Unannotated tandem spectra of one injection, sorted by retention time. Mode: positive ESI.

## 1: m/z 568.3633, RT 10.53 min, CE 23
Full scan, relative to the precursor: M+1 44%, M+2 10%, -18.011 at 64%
	223.0064; 1000
	89.0151; 863
	134.9984; 834
	304.6749; 815
	145.8260; 808
	341.8152; 797
	119.8459; 778
	137.8333; 743
	92.9501; 732

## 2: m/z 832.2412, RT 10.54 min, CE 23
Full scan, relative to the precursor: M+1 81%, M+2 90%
	355.0697; 1000
	299.0625; 240
	281.0517; 137
	415.0361; 125
	239.0952; 119
	429.0894; 108
	221.0845; 83
	570.9051; 64
	359.0293; 64
	531.8464; 60
	237.8791; 59
	188.8380; 58
	557.4189; 55
	225.0437; 53
	400.0614; 53
	819.5211; 52
	92.9468; 51
	149.0456; 48

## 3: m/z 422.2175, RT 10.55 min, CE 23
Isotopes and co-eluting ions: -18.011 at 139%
	363.4503; 1000
	299.9783; 880
	51.9843; 814

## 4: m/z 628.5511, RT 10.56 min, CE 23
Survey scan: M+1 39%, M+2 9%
	71.9371; 1000
	146.6159; 979
	128.1702; 855
	66.2075; 819
	71.4402; 775
	134.5990; 756
	86.8063; 743

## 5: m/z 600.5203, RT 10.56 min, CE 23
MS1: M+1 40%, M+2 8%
	88.1121; 1000
	184.5752; 1000
	68.1999; 975
	67.1855; 973
	84.6376; 917
	148.5735; 899
	222.8291; 874
	106.7062; 874
	165.7011; 855
	225.3016; 842

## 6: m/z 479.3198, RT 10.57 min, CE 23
	390.1773; 1000
	288.8969; 883
	219.9944; 797
	185.9245; 776
	97.9345; 691

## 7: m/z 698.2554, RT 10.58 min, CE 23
	102.1277; 1000
	509.4565; 789
	295.1034; 534
	369.1214; 425
	397.3322; 396
	481.4254; 391
	202.0657; 340
	537.4880; 323
	221.0845; 257
	239.0950; 231
	342.8071; 212
	299.0620; 197
	649.9358; 196
	569.7094; 193
	511.1975; 191
	140.8178; 185
	443.0376; 183
	431.1864; 182
	194.8342; 181
	270.2674; 177
	393.1632; 173
	434.6974; 171

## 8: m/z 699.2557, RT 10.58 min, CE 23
	102.1277; 1000
	537.4893; 406
	509.4574; 349
	601.5160; 263
	657.6030; 144
	94.9480; 134
	538.4868; 129
	583.3331; 114
	153.8268; 108
	370.1242; 102
	356.4098; 102
	77.9804; 101
	273.2987; 97

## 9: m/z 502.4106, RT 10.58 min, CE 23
	299.0622; 1000
	415.0370; 638
	281.0518; 336
	92.0463; 325
	88.9864; 317
	122.9121; 305
	293.9479; 305
	270.7313; 299
	148.1704; 285
	412.7852; 284
	75.0263; 282
	64.9666; 279
	73.8935; 270
	444.6814; 269

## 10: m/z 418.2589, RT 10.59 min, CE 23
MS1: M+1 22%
	202.0889; 1000
	411.7146; 660

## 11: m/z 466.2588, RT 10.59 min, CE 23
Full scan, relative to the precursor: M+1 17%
	307.8112; 1000
	111.9283; 996
	287.8281; 992
	177.9829; 974
	102.1122; 916

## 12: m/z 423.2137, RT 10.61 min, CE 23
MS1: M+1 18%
	423.2140; 1000
	89.0596; 23
	300.6897; 18
	282.7429; 16

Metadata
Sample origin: Homo sapiens
MS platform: Thermo Orbitrap Exploris 240
Material: cultured fibroblast cells
Time: 48 hours post infection
Treatment: HCMV infection (TB40/E-GFP)
Strain: HFF-hTERT fibroblasts
Sample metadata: chromatography: Reversed phase; Phenomenex Kinetex C18 (100 x 2.1mm,2.6um); sample source: Primary human fibroblast cells (HFF)
Project: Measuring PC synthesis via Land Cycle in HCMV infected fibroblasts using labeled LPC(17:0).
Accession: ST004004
